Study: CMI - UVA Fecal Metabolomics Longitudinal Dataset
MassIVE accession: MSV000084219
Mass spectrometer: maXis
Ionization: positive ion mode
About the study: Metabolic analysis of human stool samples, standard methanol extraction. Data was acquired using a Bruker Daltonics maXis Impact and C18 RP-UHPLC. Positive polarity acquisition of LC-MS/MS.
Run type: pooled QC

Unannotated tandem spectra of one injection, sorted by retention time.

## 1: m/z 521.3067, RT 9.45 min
│ mass/charge │ RA │
│ 521.3099 │ 999 │
│ 299.0626 │ 442 │
│ 223.0620 │ 195 │
│ 225.0474 │ 170 │
│ 209.0096 │ 139 │
│ 300.0734 │ 110 │
│ 167.0558 │ 100 │
│ 226.0423 │ 100 │
│ 191.0039 │ 95 │
│ 109.1000 │ 90 │
│ 150.0429 │ 83 │
│ 281.0552 │ 80 │
│ 409.1778 │ 80 │
│ 344.9841 │ 70 │
│ 207.0278 │ 66 │
│ 224.0615 │ 63 │
│ 149.0678 │ 62 │
│ 286.0094 │ 61 │
│ 345.9800 │ 60 │
│ 367.7188 │ 60 │
│ 330.9669 │ 56 │
│ 351.1360 │ 51 │

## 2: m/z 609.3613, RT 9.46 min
│ mass/charge │ RA │
│ 609.3613 │ 999 │
│ 375.1732 │ 77 │
│ 155.0268 │ 62 │
│ 91.0736 │ 53 │
│ 189.9769 │ 48 │
│ 290.8874 │ 47 │
│ 483.9518 │ 47 │
│ 268.9806 │ 46 │
│ 140.0419 │ 45 │
│ 347.8862 │ 44 │
│ 195.0697 │ 43 │
│ 563.5414 │ 43 │
│ 101.0597 │ 41 │
│ 301.2953 │ 40 │
│ 311.1472 │ 40 │
│ 562.0477 │ 38 │
│ 607.3902 │ 38 │
│ 287.1021 │ 37 │
│ 607.3566 │ 37 │
│ 151.0372 │ 36 │
│ 232.0892 │ 36 │
│ 113.0606 │ 34 │

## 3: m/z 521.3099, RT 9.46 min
│ mass/charge │ RA │
│ 521.3079 │ 999 │
│ 223.0683 │ 231 │
│ 299.0646 │ 218 │
│ 207.0377 │ 117 │
│ 149.0423 │ 116 │
│ 225.0227 │ 82 │
│ 223.0163 │ 77 │
│ 300.0614 │ 69 │
│ 128.9574 │ 56 │
│ 281.0549 │ 56 │
│ 165.0931 │ 55 │
│ 192.9716 │ 55 │
│ 116.0715 │ 53 │
│ 443.9630 │ 53 │
│ 227.0427 │ 50 │
│ 519.2910 │ 50 │
│ 142.9769 │ 49 │
│ 209.8787 │ 48 │
│ 214.9861 │ 48 │
│ 189.0057 │ 45 │
│ 225.0534 │ 45 │
│ 239.1174 │ 45 │

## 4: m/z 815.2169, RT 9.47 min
│ mass/charge │ RA │
│ 355.0724 │ 999 │
│ 299.0614 │ 832 │
│ 356.0723 │ 468 │
│ 239.0986 │ 426 │
│ 357.0706 │ 195 │
│ 359.0321 │ 183 │
│ 225.0403 │ 176 │
│ 285.0091 │ 169 │
│ 300.0628 │ 158 │
│ 415.0345 │ 156 │
│ 221.0845 │ 141 │
│ 167.0551 │ 137 │
│ 429.0976 │ 128 │
│ 266.9990 │ 125 │
│ 281.0486 │ 125 │
│ 418.9967 │ 87 │
│ 430.1065 │ 87 │
│ 358.0788 │ 86 │
│ 729.9828 │ 77 │
│ 504.1084 │ 75 │
│ 503.1082 │ 73 │
│ 91.0582 │ 73 │

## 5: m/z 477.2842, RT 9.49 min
│ mass/charge │ RA │
│ 477.2812 │ 999 │
│ 363.1704 │ 157 │
│ 251.0397 │ 106 │
│ 475.3057 │ 72 │
│ 111.1189 │ 68 │
│ 119.0860 │ 64 │
│ 260.0839 │ 64 │
│ 278.7989 │ 58 │
│ 431.2856 │ 55 │
│ 76.9542 │ 54 │
│ 119.9989 │ 54 │
│ 163.1468 │ 52 │
│ 353.1803 │ 52 │
│ 187.0269 │ 51 │
│ 189.0948 │ 49 │
│ 175.0116 │ 48 │
│ 157.0902 │ 46 │
│ 259.1635 │ 46 │
│ 282.2770 │ 46 │
│ 296.1352 │ 46 │
│ 122.1031 │ 45 │
│ 322.8427 │ 45 │

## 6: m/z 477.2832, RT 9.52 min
│ mass/charge │ RA │
│ 477.2852 │ 999 │
│ 363.1699 │ 279 │
│ 113.0621 │ 144 │
│ 367.1708 │ 135 │
│ 251.0481 │ 125 │
│ 157.0008 │ 122 │
│ 337.9496 │ 116 │
│ 140.0695 │ 111 │
│ 411.7398 │ 111 │
│ 137.0118 │ 106 │
│ 142.1286 │ 100 │
│ 271.0941 │ 100 │
│ 319.2488 │ 97 │
│ 397.2109 │ 97 │
│ 97.0627 │ 95 │
│ 239.1524 │ 95 │
│ 125.0587 │ 92 │
│ 380.3227 │ 92 │
│ 435.0909 │ 92 │
│ 191.9746 │ 89 │
│ 297.9470 │ 89 │
│ 311.1156 │ 89 │

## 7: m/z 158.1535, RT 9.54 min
│ mass/charge │ RA │
│ 158.1550 │ 999 │
│ 125.0598 │ 150 │
│ 102.0895 │ 147 │
│ 140.0701 │ 147 │
│ 96.0830 │ 120 │
│ 117.9603 │ 79 │

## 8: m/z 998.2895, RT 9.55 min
│ mass/charge │ RA │
│ 371.1024 │ 999 │
│ 355.0702 │ 733 │
│ 445.1161 │ 721 │
│ 299.0609 │ 686 │
│ 281.0525 │ 476 │
│ 446.1257 │ 382 │
│ 372.1017 │ 379 │
│ 356.0712 │ 320 │
│ 285.0077 │ 311 │
│ 268.9938 │ 299 │
│ 429.0955 │ 271 │
│ 341.0157 │ 259 │
│ 266.9998 │ 257 │
│ 223.0659 │ 214 │
│ 207.0298 │ 212 │
│ 301.0611 │ 191 │
│ 283.0452 │ 174 │
│ 225.0447 │ 172 │
│ 359.0270 │ 160 │
│ 286.0063 │ 158 │
│ 431.1071 │ 151 │
│ 371.0619 │ 148 │

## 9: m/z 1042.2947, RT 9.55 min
│ mass/charge │ RA │
│ 355.0679 │ 999 │
│ 299.0643 │ 650 │
│ 371.1009 │ 575 │
│ 429.0909 │ 487 │
│ 281.0496 │ 470 │
│ 267.0031 │ 391 │
│ 503.1001 │ 351 │
│ 147.0669 │ 338 │
│ 285.0114 │ 259 │
│ 359.0251 │ 253 │
│ 505.1057 │ 244 │
│ 225.0411 │ 217 │
│ 357.0659 │ 213 │
│ 167.0556 │ 198 │
│ 223.0679 │ 198 │
│ 445.1176 │ 195 │
│ 250.9646 │ 173 │
│ 221.0865 │ 165 │
│ 356.0703 │ 165 │
│ 267.9990 │ 163 │
│ 295.0999 │ 158 │
│ 300.0640 │ 147 │

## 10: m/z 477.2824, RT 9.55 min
│ mass/charge │ RA │
│ 477.2859 │ 999 │
│ 363.1736 │ 120 │
│ 379.2478 │ 69 │
│ 179.0355 │ 65 │
│ 269.1480 │ 64 │
│ 251.0529 │ 58 │
│ 365.1798 │ 58 │
│ 383.2635 │ 57 │
│ 151.1499 │ 55 │
│ 197.0842 │ 54 │
│ 475.3286 │ 54 │
│ 80.0625 │ 50 │
│ 283.7968 │ 50 │
│ 235.0293 │ 47 │
│ 137.0610 │ 46 │
│ 109.1014 │ 45 │
│ 422.2180 │ 45 │
│ 248.0689 │ 43 │
│ 248.1009 │ 43 │
│ 309.1730 │ 43 │
│ 171.0151 │ 42 │
│ 394.9104 │ 42 │

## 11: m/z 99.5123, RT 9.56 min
│ mass/charge │ RA │
│ 97.0092 │ 999 │
│ 88.0033 │ 417 │
│ 98.0066 │ 294 │
│ 89.0009 │ 272 │
│ 83.9933 │ 89 │
│ 92.9474 │ 73 │
│ 80.9729 │ 62 │
│ 78.9979 │ 59 │
│ 82.0615 │ 59 │
│ 83.0841 │ 59 │
│ 83.9395 │ 52 │

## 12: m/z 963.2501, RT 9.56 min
│ mass/charge │ RA │
│ 299.0631 │ 999 │
│ 355.0690 │ 687 │
│ 429.0872 │ 600 │
│ 239.0941 │ 436 │
│ 225.0433 │ 424 │
│ 207.0343 │ 374 │
│ 149.0434 │ 315 │
│ 359.0275 │ 301 │
│ 281.0496 │ 285 │
│ 341.0179 │ 256 │
│ 430.0896 │ 246 │
│ 503.1082 │ 206 │
│ 504.1084 │ 201 │
│ 324.9863 │ 197 │
│ 300.0633 │ 184 │
│ 221.0849 │ 179 │
│ 295.0999 │ 177 │
│ 301.0662 │ 173 │
│ 147.0649 │ 169 │
│ 285.0118 │ 160 │
│ 167.0551 │ 148 │
│ 91.0592 │ 135 │

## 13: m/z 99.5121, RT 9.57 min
│ mass/charge │ RA │
│ 97.0080 │ 999 │
│ 88.0035 │ 448 │
│ 98.0063 │ 145 │
│ 83.9958 │ 86 │

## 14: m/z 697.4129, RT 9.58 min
│ mass/charge │ RA │
│ 697.4120 │ 999 │
│ 225.0404 │ 89 │
│ 227.0914 │ 87 │
│ 381.1926 │ 66 │
│ 203.1870 │ 63 │
│ 140.0588 │ 59 │
│ 97.0641 │ 57 │
│ 187.1142 │ 55 │
│ 118.0906 │ 52 │
│ 179.1839 │ 52 │
│ 158.0865 │ 50 │
│ 396.3832 │ 50 │
│ 117.0934 │ 47 │
│ 170.0561 │ 44 │
│ 200.0707 │ 44 │
│ 82.0334 │ 42 │
│ 111.9781 │ 42 │
│ 215.1037 │ 41 │
│ 228.0944 │ 41 │
│ 331.1474 │ 40 │
│ 425.3782 │ 40 │
│ 431.1157 │ 40 │

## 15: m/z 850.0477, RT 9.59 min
│ mass/charge │ RA │
│ 808.0003 │ 999 │
│ 809.0094 │ 169 │
│ 675.9821 │ 122 │
│ 245.9390 │ 51 │
│ 246.9287 │ 48 │
│ 263.2393 │ 45 │
│ 283.2690 │ 41 │
│ 174.0008 │ 38 │
│ 228.9109 │ 37 │
│ 236.9622 │ 36 │
│ 227.9261 │ 32 │
│ 285.0061 │ 31 │
│ 543.9601 │ 31 │
│ 850.0425 │ 30 │
│ 265.2550 │ 30 │
│ 226.9117 │ 29 │
│ 563.9641 │ 29 │
│ 810.0087 │ 28 │
│ 245.2249 │ 26 │
│ 259.9360 │ 26 │
│ 149.1312 │ 24 │
│ 225.0422 │ 24 │

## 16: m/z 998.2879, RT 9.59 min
│ mass/charge │ RA │
│ 371.1027 │ 999 │
│ 355.0699 │ 996 │
│ 445.1170 │ 721 │
│ 299.0629 │ 647 │
│ 267.0021 │ 558 │
│ 285.0088 │ 541 │
│ 225.0415 │ 533 │
│ 372.0983 │ 478 │
│ 359.0302 │ 450 │
│ 281.0488 │ 412 │
│ 356.0725 │ 359 │
│ 223.0664 │ 311 │
│ 430.0872 │ 301 │
│ 429.0881 │ 273 │
│ 286.0122 │ 261 │
│ 341.0167 │ 233 │
│ 447.1183 │ 220 │
│ 357.0715 │ 195 │
│ 297.0884 │ 182 │
│ 503.1072 │ 177 │
│ 360.0325 │ 164 │
│ 221.0801 │ 157 │

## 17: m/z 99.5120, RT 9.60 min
│ mass/charge │ RA │
│ 97.0098 │ 999 │
│ 88.0049 │ 488 │
│ 89.0028 │ 209 │
│ 79.0002 │ 205 │
│ 79.9958 │ 73 │
│ 80.9370 │ 69 │
│ 98.0078 │ 67 │
│ 92.9995 │ 24 │

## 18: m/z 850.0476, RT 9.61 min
│ mass/charge │ RA │
│ 808.0012 │ 999 │
│ 809.0040 │ 158 │
│ 245.9361 │ 114 │
│ 675.9752 │ 90 │
│ 227.9285 │ 62 │
│ 248.9151 │ 52 │
│ 563.9577 │ 52 │
│ 243.9428 │ 51 │
│ 283.2583 │ 49 │
│ 185.9463 │ 47 │
│ 850.0576 │ 46 │
│ 228.9082 │ 43 │
│ 299.9286 │ 42 │
│ 543.9551 │ 39 │
│ 810.0082 │ 38 │
│ 108.0863 │ 38 │
│ 411.9479 │ 36 │
│ 210.9216 │ 34 │
│ 431.9462 │ 30 │
│ 113.0576 │ 28 │
│ 693.9878 │ 27 │
│ 371.1096 │ 26 │

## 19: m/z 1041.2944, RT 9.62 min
│ mass/charge │ RA │
│ 355.0695 │ 999 │
│ 371.1033 │ 940 │
│ 299.0624 │ 771 │
│ 429.0919 │ 535 │
│ 239.0950 │ 403 │
│ 359.0303 │ 397 │
│ 267.0004 │ 340 │
│ 285.0097 │ 331 │
│ 503.1109 │ 327 │
│ 223.0645 │ 313 │
│ 430.0888 │ 312 │
│ 372.1018 │ 299 │
│ 356.0697 │ 285 │
│ 149.0441 │ 279 │
│ 445.1244 │ 276 │
│ 281.0532 │ 275 │
│ 357.0714 │ 265 │
│ 225.0424 │ 251 │
│ 504.1147 │ 190 │
│ 446.1232 │ 177 │
│ 373.1004 │ 176 │
│ 147.0636 │ 164 │

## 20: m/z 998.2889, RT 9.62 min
│ mass/charge │ RA │
│ 371.0988 │ 999 │
│ 299.0645 │ 806 │
│ 285.0103 │ 804 │
│ 266.9986 │ 757 │
│ 225.0439 │ 690 │
│ 223.0656 │ 677 │
│ 281.0543 │ 654 │
│ 341.0187 │ 596 │
│ 355.0676 │ 531 │
│ 356.0707 │ 524 │
│ 149.0443 │ 519 │
│ 445.1181 │ 511 │
│ 357.0777 │ 374 │
│ 359.0322 │ 363 │
│ 300.0615 │ 361 │
│ 429.0895 │ 361 │
│ 297.0827 │ 300 │
│ 268.0021 │ 298 │
│ 265.0197 │ 284 │
│ 207.0360 │ 280 │
│ 147.0645 │ 276 │
│ 373.0981 │ 258 │

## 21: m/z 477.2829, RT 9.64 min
│ mass/charge │ RA │
│ 477.2798 │ 999 │
│ 239.1274 │ 87 │
│ 251.0516 │ 81 │
│ 419.2351 │ 74 │
│ 107.0781 │ 69 │
│ 147.0625 │ 64 │
│ 223.0621 │ 62 │
│ 243.1250 │ 61 │
│ 185.0811 │ 59 │
│ 211.0974 │ 54 │
│ 265.1388 │ 54 │
│ 123.0450 │ 51 │
│ 307.1087 │ 51 │
│ 114.0307 │ 50 │
│ 191.1454 │ 50 │
│ 323.9596 │ 49 │
│ 345.1855 │ 46 │
│ 97.1078 │ 45 │
│ 174.9018 │ 45 │
│ 184.0716 │ 44 │
│ 337.7615 │ 44 │
│ 84.0796 │ 42 │

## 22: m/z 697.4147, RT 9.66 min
│ mass/charge │ RA │
│ 697.4170 │ 999 │
│ 403.2031 │ 100 │
│ 121.1052 │ 91 │
│ 376.9551 │ 71 │
│ 97.0653 │ 66 │
│ 287.1063 │ 65 │
│ 162.9085 │ 63 │
│ 175.0103 │ 63 │
│ 419.1933 │ 63 │
│ 149.0680 │ 62 │
│ 695.7255 │ 62 │
│ 160.9778 │ 60 │
│ 155.0330 │ 59 │
│ 227.1227 │ 59 │
│ 228.1021 │ 59 │
│ 273.1295 │ 58 │
│ 221.0767 │ 56 │
│ 123.0675 │ 55 │
│ 125.0576 │ 55 │
│ 236.1579 │ 55 │
│ 137.0581 │ 52 │
│ 299.0845 │ 52 │

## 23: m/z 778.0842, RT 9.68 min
│ mass/charge │ RA │
│ 693.9916 │ 999 │
│ 695.0011 │ 156 │
│ 736.0410 │ 150 │
│ 175.9902 │ 96 │
│ 223.0625 │ 96 │
│ 245.9334 │ 93 │
│ 299.0595 │ 66 │
│ 449.9685 │ 62 │
│ 317.9395 │ 60 │
│ 561.9669 │ 59 │
│ 221.1174 │ 58 │
│ 225.0390 │ 57 │
│ 246.9247 │ 57 │
│ 521.9590 │ 56 │
│ 541.9637 │ 51 │
│ 243.9419 │ 48 │
│ 209.1101 │ 47 │
│ 297.9319 │ 47 │
│ 154.9955 │ 46 │
│ 121.0669 │ 45 │
│ 541.9156 │ 45 │
│ 225.9317 │ 43 │

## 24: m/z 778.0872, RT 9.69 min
│ mass/charge │ RA │
│ 693.9917 │ 999 │
│ 736.0350 │ 252 │
│ 241.9417 │ 132 │
│ 694.9973 │ 124 │
│ 297.9346 │ 117 │
│ 223.9323 │ 108 │
│ 243.9399 │ 107 │
│ 245.9331 │ 107 │
│ 561.9717 │ 107 │
│ 154.9905 │ 81 │
│ 521.9585 │ 81 │
│ 285.0287 │ 78 │
│ 298.9188 │ 69 │
│ 97.0648 │ 64 │
│ 167.0515 │ 64 │
│ 173.9871 │ 63 │
│ 175.9891 │ 62 │
│ 299.0610 │ 60 │
│ 695.9908 │ 60 │
│ 313.9549 │ 58 │
│ 358.3216 │ 57 │
│ 593.3472 │ 54 │

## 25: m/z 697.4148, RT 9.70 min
│ mass/charge │ RA │
│ 697.4133 │ 999 │
│ 293.1785 │ 47 │
│ 125.0627 │ 39 │
│ 364.2944 │ 38 │
│ 115.0710 │ 37 │
│ 382.2391 │ 34 │
│ 180.1063 │ 33 │
│ 313.7757 │ 33 │
│ 139.0762 │ 32 │
│ 204.1517 │ 32 │
│ 492.2541 │ 32 │
│ 81.0689 │ 31 │
│ 193.0127 │ 31 │
│ 214.1199 │ 31 │
│ 359.1376 │ 31 │
│ 227.1205 │ 30 │
│ 267.0322 │ 29 │
│ 195.1413 │ 28 │
│ 197.1513 │ 28 │
│ 117.9599 │ 27 │
│ 183.1007 │ 27 │
│ 213.0707 │ 27 │

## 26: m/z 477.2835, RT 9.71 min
│ mass/charge │ RA │
│ 477.2804 │ 999 │
│ 419.4042 │ 103 │
│ 419.2264 │ 101 │
│ 313.1579 │ 92 │
│ 195.1031 │ 90 │
│ 168.9913 │ 87 │
│ 198.0148 │ 87 │
│ 278.1138 │ 85 │
│ 179.1011 │ 81 │
│ 186.9650 │ 81 │
│ 268.1805 │ 81 │
│ 116.0771 │ 77 │
│ 329.0173 │ 77 │
│ 363.1596 │ 77 │
│ 410.9991 │ 77 │
│ 116.9586 │ 72 │
│ 117.9636 │ 72 │
│ 168.0455 │ 72 │
│ 407.1832 │ 72 │
│ 149.0952 │ 70 │
│ 250.1063 │ 68 │
│ 154.0051 │ 66 │

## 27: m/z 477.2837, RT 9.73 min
│ mass/charge │ RA │
│ 477.2839 │ 999 │
│ 363.1642 │ 129 │
│ 140.9845 │ 111 │
│ 403.1595 │ 91 │
│ 153.0891 │ 82 │
│ 304.9212 │ 80 │
│ 214.0739 │ 78 │
│ 164.0764 │ 76 │
│ 121.1066 │ 73 │
│ 213.1226 │ 71 │
│ 123.0786 │ 69 │
│ 125.0637 │ 69 │
│ 128.0546 │ 69 │
│ 147.0858 │ 69 │
│ 327.2758 │ 69 │
│ 363.8713 │ 65 │
│ 121.0244 │ 64 │
│ 137.0100 │ 64 │
│ 174.0143 │ 64 │
│ 139.0473 │ 62 │
│ 99.1180 │ 58 │
│ 244.0185 │ 58 │

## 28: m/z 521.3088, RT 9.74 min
│ mass/charge │ RA │
│ 521.3101 │ 999 │
│ 299.0589 │ 356 │
│ 225.0425 │ 210 │
│ 167.0551 │ 184 │
│ 300.0638 │ 104 │
│ 169.0490 │ 86 │
│ 207.0343 │ 84 │
│ 281.0579 │ 79 │
│ 344.9702 │ 78 │
│ 228.0169 │ 69 │
│ 227.0319 │ 65 │
│ 423.5039 │ 60 │
│ 190.9971 │ 55 │
│ 251.0846 │ 55 │
│ 301.0562 │ 54 │
│ 267.0002 │ 53 │
│ 199.0679 │ 51 │
│ 149.0476 │ 49 │
│ 297.0906 │ 48 │
│ 363.1803 │ 43 │
│ 132.1011 │ 40 │
│ 301.0012 │ 40 │

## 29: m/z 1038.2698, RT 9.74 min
│ mass/charge │ RA │
│ 355.0685 │ 999 │
│ 239.0960 │ 514 │
│ 225.0458 │ 462 │
│ 221.0867 │ 350 │
│ 299.0648 │ 344 │
│ 281.0531 │ 289 │
│ 300.0610 │ 288 │
│ 149.0445 │ 285 │
│ 167.0571 │ 282 │
│ 356.0750 │ 262 │
│ 285.0134 │ 261 │
│ 207.0308 │ 243 │
│ 503.1079 │ 236 │
│ 147.0647 │ 205 │
│ 415.0367 │ 176 │
│ 360.0296 │ 170 │
│ 267.0019 │ 169 │
│ 344.9778 │ 156 │
│ 301.0591 │ 154 │
│ 226.0526 │ 147 │
│ 357.0625 │ 144 │
│ 359.0289 │ 142 │

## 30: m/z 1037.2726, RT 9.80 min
│ mass/charge │ RA │
│ 355.0706 │ 999 │
│ 299.0630 │ 881 │
│ 239.0953 │ 813 │
│ 429.0888 │ 610 │
│ 356.0759 │ 405 │
│ 149.0461 │ 300 │
│ 281.0517 │ 277 │
│ 225.0463 │ 264 │
│ 359.0262 │ 264 │
│ 430.0885 │ 253 │
│ 147.0669 │ 247 │
│ 503.1104 │ 218 │
│ 240.0936 │ 210 │
│ 357.0784 │ 190 │
│ 373.0777 │ 189 │
│ 295.1049 │ 175 │
│ 313.1233 │ 172 │
│ 241.0917 │ 161 │
│ 300.0618 │ 150 │
│ 326.9646 │ 150 │
│ 207.0342 │ 130 │
│ 431.0944 │ 130 │

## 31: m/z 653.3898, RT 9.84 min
│ mass/charge │ RA │
│ 653.3918 │ 999 │
│ 337.1066 │ 118 │
│ 171.0116 │ 93 │
│ 81.0704 │ 70 │
│ 264.2669 │ 57 │
│ 632.6406 │ 52 │
│ 335.1814 │ 46 │
│ 650.4477 │ 41 │
│ 271.1191 │ 40 │
│ 225.0380 │ 37 │
│ 234.1905 │ 37 │
│ 338.1097 │ 34 │
│ 454.9982 │ 33 │
│ 223.0906 │ 32 │
│ 419.2046 │ 32 │
│ 423.1917 │ 32 │
│ 132.9815 │ 30 │
│ 582.8241 │ 29 │
│ 140.0368 │ 29 │
│ 407.2965 │ 29 │
│ 95.0717 │ 28 │
│ 238.9734 │ 27 │

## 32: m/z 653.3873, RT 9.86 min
│ mass/charge │ RA │
│ 653.3864 │ 999 │
│ 337.1120 │ 129 │
│ 264.2679 │ 119 │
│ 338.0971 │ 55 │
│ 632.6263 │ 51 │
│ 282.2862 │ 45 │
│ 388.8827 │ 33 │
│ 125.0999 │ 30 │
│ 268.0177 │ 30 │
│ 247.0138 │ 29 │
│ 137.0682 │ 27 │
│ 82.0710 │ 26 │
│ 314.1685 │ 26 │
│ 203.0871 │ 26 │
│ 365.1295 │ 26 │
│ 117.0350 │ 25 │
│ 125.0764 │ 25 │
│ 234.8363 │ 25 │
│ 235.2447 │ 25 │
│ 265.2749 │ 25 │
│ 137.0936 │ 24 │
│ 649.5248 │ 24 │

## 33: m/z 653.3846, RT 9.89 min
│ mass/charge │ RA │
│ 653.3859 │ 999 │
│ 337.1046 │ 221 │
│ 264.2736 │ 111 │
│ 82.0653 │ 62 │
│ 123.0373 │ 60 │
│ 155.0699 │ 59 │
│ 93.0713 │ 56 │
│ 99.0802 │ 52 │
│ 223.1092 │ 52 │
│ 169.0506 │ 38 │
│ 303.1505 │ 37 │
│ 155.0263 │ 36 │
│ 170.9973 │ 36 │
│ 518.9638 │ 36 │
│ 142.0015 │ 36 │
│ 539.2690 │ 36 │
│ 237.1151 │ 35 │
│ 316.1443 │ 35 │
│ 583.1839 │ 35 │
│ 634.6502 │ 35 │
│ 170.0495 │ 34 │
│ 320.9022 │ 33 │

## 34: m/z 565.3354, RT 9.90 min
│ mass/charge │ RA │
│ 565.3331 │ 999 │
│ 282.2768 │ 195 │
│ 309.3232 │ 99 │
│ 281.3082 │ 83 │
│ 310.3072 │ 74 │
│ 299.0656 │ 61 │
│ 123.0427 │ 60 │
│ 328.3461 │ 59 │
│ 327.3450 │ 54 │
│ 225.0383 │ 44 │
│ 523.9218 │ 42 │
│ 547.0241 │ 42 │
│ 80.9491 │ 39 │
│ 476.4995 │ 39 │
│ 155.0695 │ 38 │
│ 299.3059 │ 38 │
│ 437.9065 │ 38 │
│ 89.0593 │ 36 │
│ 184.8940 │ 35 │
│ 205.8753 │ 35 │
│ 365.1353 │ 33 │
│ 184.9729 │ 32 │

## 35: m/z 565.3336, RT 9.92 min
│ mass/charge │ RA │
│ 565.3332 │ 999 │
│ 282.2820 │ 151 │
│ 310.3112 │ 124 │
│ 184.0697 │ 61 │
│ 299.3102 │ 52 │
│ 123.0447 │ 48 │
│ 327.3457 │ 47 │
│ 253.0709 │ 43 │
│ 309.3182 │ 40 │
│ 165.0543 │ 39 │
│ 315.1021 │ 39 │
│ 548.9890 │ 39 │
│ 281.2325 │ 37 │
│ 127.0834 │ 35 │
│ 200.0936 │ 35 │
│ 563.3055 │ 35 │
│ 463.2991 │ 34 │
│ 184.1070 │ 33 │
│ 534.4308 │ 33 │
│ 139.0752 │ 32 │
│ 231.0707 │ 32 │
│ 149.1234 │ 31 │

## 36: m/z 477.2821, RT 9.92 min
│ mass/charge │ RA │
│ 477.2880 │ 999 │
│ 251.0468 │ 236 │
│ 363.1623 │ 211 │
│ 97.0626 │ 123 │
│ 239.0654 │ 106 │
│ 475.2925 │ 106 │
│ 171.0126 │ 88 │
│ 449.0087 │ 88 │
│ 123.0420 │ 83 │
│ 155.0310 │ 83 │
│ 306.8377 │ 83 │
│ 131.0016 │ 76 │
│ 267.0883 │ 76 │
│ 153.0828 │ 71 │
│ 207.0334 │ 71 │
│ 250.9922 │ 71 │
│ 365.1739 │ 71 │
│ 123.1180 │ 69 │
│ 149.0654 │ 69 │
│ 269.1326 │ 69 │
│ 421.2378 │ 69 │
│ 187.1468 │ 66 │

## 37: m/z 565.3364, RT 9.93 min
│ mass/charge │ RA │
│ 565.3400 │ 999 │
│ 310.3097 │ 344 │
│ 282.2784 │ 153 │
│ 281.2962 │ 95 │
│ 155.0334 │ 85 │
│ 139.0363 │ 67 │
│ 163.0761 │ 60 │
│ 309.3359 │ 60 │
│ 184.0713 │ 55 │
│ 327.3394 │ 51 │
│ 281.2696 │ 50 │
│ 106.0326 │ 49 │
│ 311.3092 │ 47 │
│ 81.0691 │ 45 │
│ 209.0078 │ 43 │
│ 459.1527 │ 43 │
│ 563.3296 │ 43 │
│ 327.9369 │ 42 │
│ 201.9693 │ 41 │
│ 337.1029 │ 41 │
│ 520.3467 │ 41 │
│ 563.5210 │ 41 │

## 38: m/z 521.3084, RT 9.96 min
│ mass/charge │ RA │
│ 521.3107 │ 999 │
│ 299.0616 │ 159 │
│ 363.2802 │ 75 │
│ 283.0297 │ 68 │
│ 519.2694 │ 65 │
│ 293.0261 │ 59 │
│ 426.7262 │ 51 │
│ 109.1032 │ 50 │
│ 212.0907 │ 46 │
│ 519.5605 │ 46 │
│ 156.0390 │ 45 │
│ 170.1165 │ 45 │
│ 238.1266 │ 45 │
│ 477.1032 │ 45 │
│ 292.0916 │ 44 │
│ 281.0569 │ 43 │
│ 335.9090 │ 43 │
│ 225.0404 │ 40 │
│ 209.0210 │ 39 │
│ 219.1656 │ 39 │
│ 223.0586 │ 39 │
│ 263.2190 │ 39 │

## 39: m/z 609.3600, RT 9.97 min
│ mass/charge │ RA │
│ 609.3620 │ 999 │
│ 207.0559 │ 62 │
│ 223.0670 │ 62 │
│ 359.1552 │ 62 │
│ 439.1341 │ 49 │
│ 228.0953 │ 48 │
│ 315.9458 │ 46 │
│ 335.1643 │ 46 │
│ 324.2856 │ 45 │
│ 563.3326 │ 44 │
│ 303.1726 │ 39 │
│ 125.0938 │ 38 │
│ 229.0424 │ 38 │
│ 279.0634 │ 37 │
│ 190.8968 │ 36 │
│ 266.2812 │ 36 │
│ 82.0003 │ 35 │
│ 268.3006 │ 35 │
│ 277.1377 │ 35 │
│ 121.0619 │ 34 │
│ 139.0370 │ 34 │
│ 252.9917 │ 34 │

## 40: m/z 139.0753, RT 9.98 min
│ mass/charge │ RA │
│ 139.0770 │ 999 │
│ 116.9715 │ 199 │
│ 97.0708 │ 176 │
│ 125.9655 │ 144 │
│ 98.1001 │ 140 │
│ 80.9488 │ 131 │
│ 81.0445 │ 104 │
│ 115.9632 │ 95 │
│ 96.0553 │ 88 │
│ 135.9873 │ 55 │

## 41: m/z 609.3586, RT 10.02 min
│ mass/charge │ RA │
│ 609.3641 │ 999 │
│ 90.9791 │ 100 │
│ 570.4725 │ 76 │
│ 206.9019 │ 69 │
│ 123.0391 │ 68 │
│ 302.9374 │ 67 │
│ 244.8406 │ 65 │
│ 217.0535 │ 61 │
│ 197.0873 │ 59 │
│ 298.8276 │ 59 │
│ 308.1151 │ 58 │
│ 337.1068 │ 55 │
│ 243.0710 │ 52 │
│ 216.9195 │ 51 │
│ 232.9267 │ 51 │
│ 276.1501 │ 51 │
│ 607.5933 │ 51 │
│ 274.8864 │ 50 │
│ 375.1573 │ 50 │
│ 82.9438 │ 48 │
│ 137.0543 │ 48 │
│ 352.9086 │ 48 │
